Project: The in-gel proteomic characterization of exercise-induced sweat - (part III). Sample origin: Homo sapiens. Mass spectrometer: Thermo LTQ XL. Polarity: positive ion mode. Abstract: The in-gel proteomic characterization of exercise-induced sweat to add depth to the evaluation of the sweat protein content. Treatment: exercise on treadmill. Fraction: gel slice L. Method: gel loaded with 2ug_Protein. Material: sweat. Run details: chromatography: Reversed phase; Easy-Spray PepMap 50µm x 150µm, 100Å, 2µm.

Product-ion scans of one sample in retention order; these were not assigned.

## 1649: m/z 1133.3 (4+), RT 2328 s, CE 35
# mass,I(rel)
1076.0,12.78
1076.6,20.58
1080.9,37.11
1105.6,17.77
1107.8,7.41
1113.8,77.49
1175.6,18.76
1213.6,17.35
1214.2,16.93
1237.1,7.40
1237.9,23.66
1261.4,16.61
1314.5,34.91
1326.0,12.67
1347.9,36.23
1348.6,36.67
1382.6,11.58
1402.7,18.23
1422.0,9.14
1426.1,23.94
1427.1,11.79
1435.1,17.37
1440.5,100.00
1441.2,42.82
1475.8,13.99
1661.0,11.70
1669.9,76.42
1670.7,34.94

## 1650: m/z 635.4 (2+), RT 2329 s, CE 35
# mass,I(rel)
425.3,12.60
429.7,10.19
430.4,12.11
477.3,17.63
503.2,11.28
519.7,9.61
521.2,21.01
544.9,11.05
561.8,12.13
579.9,9.83
589.0,29.08
590.0,13.60
591.2,13.82
599.1,32.93
604.2,12.17
612.4,43.68
613.1,44.78
615.1,12.93
616.5,58.94
617.3,100.00
618.6,11.39
619.8,19.18
625.8,47.53
626.7,9.84
696.9,10.81
765.6,16.75
773.9,12.04
784.6,15.72

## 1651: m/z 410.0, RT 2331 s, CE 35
# mass,I(rel)
156.0,7.08
184.1,13.81
186.0,30.47
200.1,29.00
210.1,3.69
232.0,100.00
264.0,33.84
265.0,44.95
266.1,99.46
296.2,5.30
315.1,3.75
316.1,3.82
350.1,72.46
351.1,5.76
363.3,5.81
364.2,4.03
365.3,6.68
368.1,5.41
369.0,5.90
381.1,5.00
382.1,3.66
390.4,7.51
391.2,27.17
392.0,39.48
393.1,14.22
399.8,2.76
401.2,3.54
410.0,5.09

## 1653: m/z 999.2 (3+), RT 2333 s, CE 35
# mass,I(rel)
927.1,2.09
932.9,100.00
1257.5,1.34
1350.1,1.09
1398.3,2.98
1398.9,5.72

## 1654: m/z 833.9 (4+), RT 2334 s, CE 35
# mass,I(rel)
758.8,29.00
764.9,1.43
787.0,17.80
815.5,1.01
818.4,3.26
903.2,1.24
979.1,2.45
1005.3,2.23
1011.3,100.00
1012.5,1.24
1049.0,28.00
1146.4,1.77

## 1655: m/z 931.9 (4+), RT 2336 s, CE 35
# mass,I(rel)
852.8,10.79
853.8,8.73
862.8,10.74
887.6,8.00
909.6,8.25
910.3,8.53
911.2,18.54
913.4,10.01
914.1,16.49
914.7,10.44
922.8,13.48
967.8,19.20
975.6,19.41
1007.5,8.45
1013.6,34.86
1051.0,14.31
1051.7,26.12
1074.4,9.05
1080.3,100.00
1107.4,13.34
1112.7,9.14
1113.4,77.39
1125.2,15.25
1150.3,54.05
1156.0,56.54
1205.4,9.15
1210.5,13.68
1278.7,13.65

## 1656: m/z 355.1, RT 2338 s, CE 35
# mass,I(rel)
267.1,100.00
269.1,2.27
284.3,2.20
285.0,15.23
327.1,1.59
336.3,1.66
337.0,6.16
338.2,1.14
339.2,4.28

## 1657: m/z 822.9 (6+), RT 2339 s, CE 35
# mass,I(rel)
579.2,3.90
595.2,3.81
663.4,3.53
709.2,5.29
721.4,4.03
722.3,3.50
723.4,5.18
742.4,4.16
746.1,8.79
759.2,4.93
760.6,6.38
777.4,8.91
778.3,7.70
779.5,4.77
786.8,9.39
791.8,5.40
794.3,7.98
795.5,9.05
802.3,3.64
804.5,100.00
805.6,30.00
806.4,7.65
807.7,6.65
810.4,4.72
911.3,5.13
932.4,71.97
968.0,3.86
1011.7,5.00

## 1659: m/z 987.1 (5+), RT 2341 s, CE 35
# mass,I(rel)
848.3,4.58
911.3,11.82
928.0,18.41
932.3,71.97
933.6,7.18
946.4,6.97
956.0,5.96
965.3,5.48
967.6,17.66
968.6,18.32
969.6,5.88
994.4,5.40
1013.3,9.23
1014.0,8.53
1024.5,4.85
1038.1,8.42
1051.4,10.44
1080.3,42.14
1113.2,10.84
1124.7,6.97
1156.1,5.26
1181.0,4.51
1189.6,11.24
1190.7,6.44
1207.6,19.78
1208.7,6.02
1237.0,16.09
1242.7,100.00

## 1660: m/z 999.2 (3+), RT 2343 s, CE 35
# mass,I(rel)
926.9,2.66
932.7,100.00
933.5,1.45
954.6,1.12
980.8,2.10
1257.5,1.39
1398.6,8.90

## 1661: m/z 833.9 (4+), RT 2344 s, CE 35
# mass,I(rel)
758.9,32.35
764.8,1.41
787.2,17.09
816.1,2.26
818.3,3.21
903.3,1.48
979.1,2.37
1005.2,1.63
1011.5,100.00
1049.2,27.64
1146.6,1.99

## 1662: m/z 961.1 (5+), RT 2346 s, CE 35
# mass,I(rel)
746.8,5.04
902.9,3.50
903.5,23.25
911.4,4.98
912.2,1.98
928.5,3.77
939.2,2.19
943.2,2.65
1041.7,2.86
1075.3,3.57
1076.5,4.01
1077.6,2.30
1079.1,2.16
1143.9,4.73
1144.5,7.15
1147.6,2.53
1148.6,22.68
1173.2,2.02
1176.7,2.20
1198.2,2.58
1199.4,4.93
1203.6,4.09
1204.2,100.00
1236.7,2.37
1237.4,5.24
1266.1,5.70
1304.2,8.32
1327.7,2.07

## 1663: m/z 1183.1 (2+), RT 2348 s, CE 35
# mass,I(rel)
523.3,7.67
541.3,3.72
594.5,4.92
612.3,14.81
740.5,24.88
741.6,4.80
844.5,3.80
853.6,3.88
967.3,11.38
1009.7,14.48
1010.8,4.73
1031.2,8.77
1031.9,4.17
1040.4,86.33
1070.6,19.89
1071.7,7.69
1097.0,12.19
1165.0,4.82
1193.8,4.46
1321.8,8.72
1322.9,5.08
1339.8,100.00
1340.9,37.50
1467.9,11.94
1469.0,4.58
1538.9,11.49
1540.0,5.82
1755.1,5.92

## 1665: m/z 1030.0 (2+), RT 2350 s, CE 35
# mass,I(rel)
546.4,17.09
716.5,10.35
769.4,6.37
812.5,7.10
830.5,7.40
831.5,6.45
883.3,6.62
925.5,13.95
928.6,100.00
929.6,21.20
943.4,25.27
985.6,14.55
986.6,5.94
1012.5,75.78
1080.6,9.47
1095.6,10.24
1113.5,19.69
1116.7,59.77
1117.7,16.21
1131.6,18.12
1229.7,15.62
1344.9,6.93
1401.9,23.10
1402.9,5.85
1513.9,8.85
1548.8,7.69
1635.9,6.29
1815.9,9.54

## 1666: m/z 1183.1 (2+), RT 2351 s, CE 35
# mass,I(rel)
523.2,8.98
594.3,5.08
612.5,11.06
740.4,30.88
741.5,6.71
844.5,5.25
878.3,4.99
967.0,8.38
967.7,5.35
991.7,4.50
1009.7,12.11
1010.8,4.70
1031.4,18.02
1040.4,95.07
1070.7,25.93
1071.8,6.12
1097.0,11.40
1165.6,9.04
1193.6,6.00
1321.8,10.26
1339.9,100.00
1340.9,39.65
1348.8,4.44
1468.0,11.43
1469.1,7.65
1538.9,12.32
1539.9,7.50
1755.2,9.86

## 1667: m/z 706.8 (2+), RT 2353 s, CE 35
# mass,I(rel)
221.1,15.22
249.1,15.66
289.2,4.71
350.2,4.98
367.2,5.96
390.4,16.06
412.2,9.78
465.3,4.02
477.3,4.01
553.4,30.79
570.3,7.28
582.9,35.67
598.3,11.64
682.5,3.99
683.4,6.15
684.3,6.45
688.4,9.49
689.3,18.30
697.1,4.44
700.6,7.03
815.5,62.74
842.4,9.16
860.4,7.15
1001.0,4.55
1001.6,63.62
1005.5,5.47
1023.4,7.86
1164.7,100.00

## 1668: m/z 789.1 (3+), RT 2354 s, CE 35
# mass,I(rel)
535.9,6.02
648.5,3.53
661.5,4.57
670.4,17.75
687.9,21.91
693.9,100.00
725.6,4.54
731.7,15.62
734.5,7.49
739.0,3.84
740.4,6.77
741.4,3.39
743.0,3.48
756.7,8.83
757.5,3.87
762.7,3.28
766.6,4.49
767.7,4.00
770.2,5.41
771.2,15.69
772.1,5.99
773.1,4.19
780.1,14.42
898.3,5.65
1026.7,3.21
1031.4,12.83
1040.4,33.52
1070.6,7.60

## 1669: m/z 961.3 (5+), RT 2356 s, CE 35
# mass,I(rel)
588.3,3.57
653.7,3.72
903.4,55.22
911.2,5.90
912.3,3.79
928.3,5.77
942.0,5.23
942.9,3.73
943.6,5.13
944.7,3.80
1074.8,3.63
1076.6,5.26
1077.6,4.21
1139.9,4.17
1144.2,18.88
1148.0,4.93
1148.7,27.59
1151.6,4.00
1168.6,4.71
1176.8,4.03
1198.3,4.35
1199.4,5.58
1203.9,98.63
1204.5,100.00
1237.2,10.76
1265.8,5.13
1266.6,3.60
1304.3,15.95

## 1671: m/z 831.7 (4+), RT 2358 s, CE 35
# mass,I(rel)
379.9,12.78
596.7,13.17
605.5,17.70
653.0,17.83
661.8,14.58
707.6,18.31
758.6,40.19
760.7,13.49
773.2,50.59
798.4,19.03
814.3,33.57
815.8,12.15
816.7,20.91
818.0,12.46
818.6,100.00
881.7,12.88
932.7,14.38
944.1,18.63
948.1,14.39
1001.7,83.79
1002.3,24.63
1045.7,12.66
1058.4,50.73
1060.4,12.06
1069.2,15.62
1108.8,18.44
1197.0,14.36
1284.1,20.40

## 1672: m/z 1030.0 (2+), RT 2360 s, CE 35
# mass,I(rel)
546.2,15.31
716.5,11.01
830.5,6.87
831.5,6.66
883.3,7.01
925.6,9.93
928.6,100.00
929.7,25.98
943.5,33.62
985.6,11.13
986.6,6.26
1011.6,10.39
1012.5,56.05
1013.6,7.19
1080.7,8.81
1095.6,10.31
1113.5,20.17
1114.6,6.41
1116.6,61.18
1117.7,16.89
1131.6,17.88
1229.7,11.14
1344.7,8.06
1401.8,26.49
1402.9,6.92
1495.7,6.60
1548.9,6.36
1815.8,8.34

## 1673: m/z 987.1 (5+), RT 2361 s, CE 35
# mass,I(rel)
848.3,8.54
911.3,13.20
927.9,16.05
932.4,80.96
946.6,4.79
959.4,5.07
967.6,12.52
968.3,13.68
994.5,5.58
1013.7,16.04
1024.6,4.62
1051.4,12.03
1074.5,4.17
1079.9,9.19
1080.6,28.52
1113.2,8.04
1113.9,6.65
1124.9,5.95
1156.1,6.67
1181.2,4.24
1189.5,5.96
1190.5,4.47
1198.5,6.09
1201.1,9.71
1207.6,15.39
1208.6,5.57
1237.0,14.45
1242.8,100.00

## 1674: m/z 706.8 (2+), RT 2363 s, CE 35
# mass,I(rel)
221.2,15.89
249.0,12.93
289.2,4.25
367.2,8.70
390.4,19.21
412.1,11.28
477.4,4.42
520.3,4.40
537.4,4.73
553.4,36.21
570.5,5.07
582.9,40.97
598.5,15.01
675.9,7.50
682.4,4.40
684.2,7.66
688.2,9.08
689.3,17.21
697.7,4.29
700.5,8.95
815.6,60.84
842.3,6.15
860.6,8.52
1001.0,5.79
1001.7,74.22
1005.5,5.52
1023.4,12.14
1164.7,100.00

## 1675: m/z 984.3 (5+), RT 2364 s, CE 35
# mass,I(rel)
588.4,4.84
841.0,4.35
911.3,12.41
928.0,18.46
929.0,6.41
932.5,77.20
966.5,5.06
967.8,20.97
1007.7,5.30
1013.5,11.27
1014.2,4.68
1051.3,10.20
1074.5,6.85
1076.5,4.58
1080.2,29.71
1080.9,11.79
1107.6,4.25
1113.4,14.98
1124.8,6.02
1156.3,5.94
1175.6,6.97
1176.6,9.59
1177.7,5.37
1193.6,14.65
1194.6,6.12
1197.6,8.53
1237.0,15.91
1242.8,100.00

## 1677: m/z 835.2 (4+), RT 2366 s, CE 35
# mass,I(rel)
379.9,21.22
605.6,23.28
653.2,20.15
662.1,16.14
714.8,20.08
719.5,14.88
758.5,56.88
759.5,80.66
765.4,100.00
780.1,37.11
787.5,16.86
803.1,56.25
816.7,21.35
817.7,31.93
822.3,96.88
881.7,18.57
932.7,30.37
951.1,17.99
1008.7,53.42
1009.4,51.07
1012.0,67.77
1012.8,26.59
1045.7,20.76
1049.4,17.08
1065.5,33.11
1247.6,19.70
1282.1,16.71
1291.0,36.99

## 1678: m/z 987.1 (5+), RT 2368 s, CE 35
# mass,I(rel)
848.2,11.18
911.3,15.44
927.9,17.11
932.4,100.00
933.8,7.23
946.6,6.81
960.7,5.73
967.9,24.55
968.8,7.85
1013.6,10.50
1024.5,6.39
1051.6,12.99
1074.4,9.04
1076.6,7.05
1080.4,54.10
1113.0,7.15
1113.7,14.93
1125.0,10.07
1156.1,6.86
1181.2,7.33
1190.0,8.51
1190.7,9.05
1201.1,12.37
1207.6,21.79
1208.7,6.23
1236.9,14.45
1242.4,46.19
1243.0,98.49

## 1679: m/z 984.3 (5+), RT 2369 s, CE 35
# mass,I(rel)
841.3,6.31
911.1,5.49
911.8,7.01
928.0,13.98
928.9,4.29
932.5,74.07
957.0,4.05
967.6,12.30
968.3,10.92
1013.5,12.27
1014.2,4.60
1051.3,9.72
1074.9,4.00
1076.3,4.44
1080.2,26.51
1080.8,10.60
1113.4,12.82
1125.0,6.42
1175.5,6.22
1176.7,8.06
1177.9,5.09
1193.7,11.92
1194.6,5.56
1197.8,5.04
1236.6,7.40
1237.3,8.09
1242.9,100.00
1427.8,4.76

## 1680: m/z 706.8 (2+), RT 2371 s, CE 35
# mass,I(rel)
221.2,16.17
249.1,13.06
350.1,6.57
367.3,5.58
390.1,16.06
412.3,9.71
477.5,4.11
552.9,6.89
553.5,26.49
570.2,5.98
582.9,43.36
598.3,11.40
675.9,4.77
683.5,7.84
688.3,11.54
689.3,15.83
690.4,5.89
700.5,5.99
815.5,63.09
842.4,7.86
860.6,7.85
983.5,4.07
1001.1,7.25
1001.7,62.84
1005.5,6.58
1023.6,9.05
1124.4,4.10
1164.7,100.00

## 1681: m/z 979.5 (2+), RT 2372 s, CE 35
# mass,I(rel)
526.3,15.58
853.5,18.65
912.8,26.76
914.4,17.04
915.7,15.87
921.7,42.53
922.7,31.01
925.5,49.51
926.4,17.68
935.4,22.36
944.6,14.72
948.4,30.52
949.1,27.10
952.9,25.42
953.7,22.84
957.2,29.22
961.5,74.22
962.1,100.00
962.8,51.03
965.7,40.80
1071.1,29.81
1104.4,19.78
1105.5,17.82
1146.6,21.06
1194.9,15.88
1233.9,33.01
1234.6,17.00
1676.1,16.61

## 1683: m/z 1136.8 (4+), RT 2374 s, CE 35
# mass,I(rel)
1075.3,8.49
1079.8,39.72
1084.1,32.42
1084.8,13.15
1107.8,8.72
1109.0,17.54
1113.9,68.26
1180.4,18.95
1218.2,18.74
1218.9,10.12
1241.8,11.95
1242.4,24.10
1265.8,22.27
1313.4,9.58
1319.3,55.37
1326.3,8.47
1352.4,11.11
1353.1,59.91
1407.1,20.08
1426.0,30.64
1426.8,21.91
1439.5,25.83
1445.0,76.90
1445.6,100.00
1476.0,10.58
1661.1,9.58
1669.9,85.45
1670.7,59.77

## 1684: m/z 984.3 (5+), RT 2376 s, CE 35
# mass,I(rel)
841.2,7.61
911.2,14.73
927.6,13.12
928.2,13.51
932.4,79.00
946.6,4.48
967.6,14.67
968.3,7.09
1007.5,4.34
1013.6,17.54
1051.1,6.43
1051.8,4.43
1074.2,4.08
1080.3,37.38
1107.4,5.01
1113.4,13.22
1124.8,5.17
1125.5,5.86
1155.9,5.29
1175.7,6.54
1176.7,8.24
1177.7,7.70
1193.7,19.02
1194.9,4.60
1197.0,5.76
1197.7,4.98
1236.9,17.47
1242.7,100.00

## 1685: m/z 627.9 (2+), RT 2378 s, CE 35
# mass,I(rel)
247.2,27.76
283.2,19.98
311.2,13.29
375.4,64.21
412.4,16.09
464.0,48.51
488.5,25.34
504.8,13.82
533.0,13.61
545.5,17.53
582.7,16.31
601.4,30.96
605.0,14.21
608.8,49.22
609.5,23.14
610.2,62.60
618.9,65.97
636.3,17.92
730.5,44.56
749.6,19.12
767.5,30.69
843.5,22.27
862.5,30.86
880.5,100.00
944.7,48.56
990.5,12.66
1008.6,92.24
1107.6,96.58

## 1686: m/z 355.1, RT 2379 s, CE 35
# mass,I(rel)
267.0,100.00
269.0,2.06
284.9,18.37
327.2,1.53
336.3,2.04
337.1,5.20
339.1,3.78

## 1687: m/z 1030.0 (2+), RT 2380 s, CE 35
# mass,I(rel)
415.3,7.47
546.5,18.82
716.5,10.05
925.5,19.60
928.6,100.00
929.7,29.71
943.5,24.00
963.3,7.06
985.6,14.04
986.7,9.41
994.5,8.50
1012.0,32.67
1012.7,39.55
1080.7,7.49
1095.5,10.37
1096.4,7.29
1113.5,18.12
1116.7,54.49
1117.7,15.67
1131.6,16.30
1229.7,17.68
1230.8,6.76
1344.7,11.66
1401.7,25.02
1402.9,12.16
1513.7,7.77
1548.7,9.44
1815.8,11.85

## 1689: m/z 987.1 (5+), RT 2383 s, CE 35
# mass,I(rel)
848.2,9.05
911.1,6.99
911.8,6.54
928.0,16.22
932.4,72.75
946.7,6.85
967.6,9.90
968.4,15.36
994.5,4.18
1013.6,13.22
1051.4,12.67
1074.5,6.61
1076.6,5.72
1080.1,25.59
1080.9,12.08
1113.4,18.40
1124.9,6.88
1156.3,7.38
1181.1,5.26
1189.6,8.09
1190.7,5.46
1201.1,7.56
1207.6,18.19
1208.6,7.48
1237.0,14.56
1242.1,4.88
1242.8,100.00
1243.7,6.04

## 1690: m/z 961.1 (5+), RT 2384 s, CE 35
# mass,I(rel)
538.9,2.06
588.5,2.08
746.6,2.75
846.6,1.97
903.3,27.47
911.3,4.48
928.0,3.51
928.7,2.79
935.3,2.29
938.6,3.28
942.8,4.11
943.6,5.14
944.7,2.15
1041.7,2.54
1074.6,2.77
1076.7,3.47
1079.9,2.15
1144.0,10.69
1148.3,18.91
1193.6,2.80
1203.5,6.55
1204.1,100.00
1205.3,2.38
1237.2,4.65
1266.0,2.18
1303.8,5.90
1304.6,3.46
1327.8,2.37

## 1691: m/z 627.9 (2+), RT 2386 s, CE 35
# mass,I(rel)
247.3,21.18
375.3,60.64
412.3,15.09
464.0,21.41
488.5,23.46
513.0,15.83
533.0,12.07
545.4,16.56
554.2,11.02
581.1,13.98
583.0,12.09
586.2,12.51
601.5,19.74
605.6,11.02
607.1,12.82
609.0,61.57
610.0,66.11
618.3,14.00
619.0,33.50
730.5,39.75
749.4,15.69
767.6,26.29
843.5,11.49
862.4,39.79
880.5,100.00
944.7,53.86
1008.6,90.77
1107.7,79.54

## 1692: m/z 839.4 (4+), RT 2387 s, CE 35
# mass,I(rel)
653.5,26.68
662.3,11.85
758.5,85.01
759.5,11.13
764.9,25.24
770.3,21.52
771.0,62.74
779.8,15.14
802.6,17.09
803.3,11.16
808.5,65.82
821.3,56.59
822.1,36.99
823.1,12.83
826.2,100.00
854.5,19.86
860.6,33.42
866.6,14.27
896.6,22.61
987.9,14.29
998.7,15.20
999.4,14.07
1016.6,24.35
1017.3,21.91
1054.9,17.22
1077.7,12.21
1200.1,13.04
1299.1,21.58

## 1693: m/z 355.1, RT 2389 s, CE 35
# mass,I(rel)
267.0,100.00
269.1,1.91
284.5,3.33
285.1,14.62
309.1,1.19
310.8,1.56
326.1,1.29
327.1,1.07
336.4,2.38
337.1,6.87
338.2,1.11
339.1,3.99

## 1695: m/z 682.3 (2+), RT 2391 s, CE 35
# mass,I(rel)
353.2,6.07
424.1,9.02
442.2,11.47
491.4,48.95
539.3,12.27
588.8,11.21
597.3,34.20
622.4,38.21
663.5,11.41
664.4,9.28
665.0,18.48
673.6,12.89
724.6,7.79
725.4,14.66
742.3,10.40
808.5,42.26
855.6,6.95
856.5,17.93
873.5,10.04
922.5,100.00
993.6,71.14
1106.8,8.70
1129.5,5.81
1146.8,8.76
1193.7,16.27
1199.6,14.03
1200.6,10.59
1217.6,48.93

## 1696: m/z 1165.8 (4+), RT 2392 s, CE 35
# mass,I(rel)
700.5,12.26
701.5,11.40
990.1,12.25
1109.0,9.20
1112.9,5.36
1113.7,8.85
1147.0,9.19
1147.7,5.48
1148.7,11.05
1151.7,5.37
1152.5,100.00
1189.6,4.68
1190.2,9.05
1207.8,5.12
1219.1,12.55
1251.4,7.32
1257.1,16.71
1275.2,4.53
1280.8,16.93
1304.5,11.68
1357.6,9.67
1358.3,6.34
1384.0,4.06
1391.7,14.87
1483.6,5.24
1484.5,16.32
1727.8,20.69
1728.8,7.47

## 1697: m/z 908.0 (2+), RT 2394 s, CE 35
# mass,I(rel)
378.1,2.01
491.2,2.40
560.2,5.65
571.4,3.14
629.4,3.14
647.3,4.72
665.4,4.25
673.3,4.94
699.5,7.08
742.4,10.84
743.4,2.31
760.4,26.05
761.6,4.44
778.5,11.60
779.6,2.14
827.5,3.49
890.3,3.17
1037.7,100.00
1038.7,25.98
1098.6,2.77
1150.7,7.35
1151.9,2.86
1226.6,1.86
1237.7,5.64
1238.8,1.89
1324.8,10.69
1325.9,4.23
1438.0,2.08

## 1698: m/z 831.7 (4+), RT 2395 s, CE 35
# mass,I(rel)
605.7,26.59
639.4,20.06
758.5,72.02
759.7,56.88
760.6,21.69
773.1,30.35
780.0,20.68
780.8,25.83
797.2,21.88
798.3,24.02
813.4,33.67
814.1,29.88
814.7,40.67
815.9,22.84
816.6,36.52
817.8,34.55
818.6,100.00
882.3,25.73
944.4,30.96
951.9,20.80
1000.2,22.72
1001.6,62.01
1002.2,33.54
1009.5,28.32
1058.1,27.49
1058.9,24.43
1060.2,20.54
1108.8,22.81

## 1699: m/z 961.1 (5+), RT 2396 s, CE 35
# mass,I(rel)
309.9,13.51
347.3,16.05
441.3,16.86
591.3,15.39
684.2,34.81
685.5,27.22
715.6,16.43
821.8,12.30
846.5,40.58
862.1,12.60
866.9,18.87
895.9,17.42
897.5,31.35
904.0,31.93
906.0,12.95
921.8,19.07
924.9,58.15
926.9,19.01
929.4,100.00
930.5,19.29
938.9,98.93
942.8,40.36
943.8,30.30
946.4,32.25
1169.1,19.59
1182.8,16.71
1203.7,38.65
1211.8,25.32

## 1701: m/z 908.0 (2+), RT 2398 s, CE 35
# mass,I(rel)
378.2,1.69
424.4,1.30
491.4,1.64
559.7,1.53
560.4,3.58
571.4,3.11
578.3,1.31
629.3,4.29
647.3,5.62
665.4,3.06
673.3,5.09
699.5,6.26
742.3,11.04
750.4,1.38
759.9,3.15
760.5,20.26
778.4,10.98
827.5,2.61
890.1,2.08
1020.7,1.30
1037.7,100.00
1098.7,2.50
1150.7,7.23
1226.8,2.24
1237.8,5.74
1324.8,11.30
1373.7,1.66
1437.9,1.76

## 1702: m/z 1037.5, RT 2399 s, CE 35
# mass,I(rel)
339.3,9.77
424.3,8.80
536.5,9.18
553.3,8.78
571.4,27.03
614.5,16.24
642.6,8.69
663.8,8.02
664.5,17.57
682.5,9.23
683.4,8.37
699.5,41.72
711.5,24.33
716.4,13.64
728.5,24.46
809.5,12.39
810.5,46.12
827.5,8.63
856.6,9.53
873.7,18.38
874.6,25.81
891.6,53.17
909.6,26.46
940.7,8.06
950.5,10.83
1002.6,11.77
1019.6,68.07
1020.6,100.00

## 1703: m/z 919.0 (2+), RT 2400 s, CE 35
# mass,I(rel)
378.1,7.95
647.4,7.32
730.4,10.83
772.6,10.44
787.0,15.62
787.7,11.93
800.5,12.73
897.1,17.19
897.9,10.75
901.0,10.91
901.8,12.57
931.6,9.11
1037.7,18.51
1038.8,7.84
1041.8,7.10
1042.7,12.21
1059.7,100.00
1060.7,36.45
1172.8,12.49
1173.8,7.11
1259.8,16.67
1260.8,11.32
1346.8,47.46
1347.9,30.74
1414.0,7.04
1459.9,13.28
1528.0,9.62
1529.0,6.98

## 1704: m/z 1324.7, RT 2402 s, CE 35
# mass,I(rel)
553.3,2.85
571.5,7.00
614.5,3.61
642.4,3.35
649.5,2.81
664.4,5.77
699.5,20.42
711.5,4.69
728.5,9.22
809.6,3.03
810.5,10.05
827.5,3.38
873.8,3.07
883.6,4.87
891.6,10.98
909.5,3.34
997.6,3.33
1019.7,7.46
1020.6,17.65
1037.6,100.00
1133.7,3.29
1150.8,10.95
1160.9,5.88
1178.7,4.78
1289.7,3.49
1305.9,6.20
1306.8,26.27
1307.9,29.91

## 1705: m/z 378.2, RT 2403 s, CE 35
# mass,I(rel)
237.2,8.29
254.2,1.12
265.0,100.00
332.5,1.59
333.2,15.37
337.0,1.07
360.1,5.33
361.0,1.22

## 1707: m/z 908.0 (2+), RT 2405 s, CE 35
# mass,I(rel)
378.0,1.94
447.0,1.82
491.3,1.85
560.3,3.26
571.5,3.35
629.4,3.26
647.4,5.10
665.4,2.98
673.4,4.59
699.4,6.88
732.4,1.57
742.4,10.79
750.5,1.59
759.9,1.69
760.5,20.31
778.5,10.12
827.6,2.49
890.3,3.00
1020.6,1.90
1037.6,100.00
1098.7,2.11
1150.7,7.98
1226.7,2.02
1237.8,6.00
1288.8,1.39
1324.8,13.06
1373.7,1.92
1437.8,1.84

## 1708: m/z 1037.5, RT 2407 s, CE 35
# mass,I(rel)
339.2,11.47
424.4,11.85
467.3,10.70
501.3,11.29
553.3,10.27
554.4,10.13
571.4,36.23
614.5,18.26
642.6,10.68
664.4,24.98
682.4,10.57
699.4,44.63
711.4,37.74
716.3,19.57
728.6,27.10
810.0,23.52
810.7,38.48
827.5,14.54
873.6,20.32
874.6,36.21
891.5,60.11
909.5,30.64
924.5,14.89
950.5,11.84
1002.7,16.17
1018.9,13.61
1019.8,87.84
1020.7,100.00

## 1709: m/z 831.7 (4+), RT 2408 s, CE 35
# mass,I(rel)
379.9,19.07
605.4,13.54
653.3,16.88
758.5,36.62
759.6,23.89
760.5,14.28
771.7,16.25
773.0,19.53
773.7,11.94
780.9,15.47
792.7,12.13
798.6,15.86
813.6,17.60
814.4,18.65
815.7,12.34
816.8,20.87
818.0,21.04
818.7,100.00
932.7,18.44
948.3,12.82
1001.6,47.92
1002.4,36.57
1033.2,12.77
1058.5,32.81
1060.8,12.15
1069.0,13.73
1108.8,13.79
1284.0,15.95
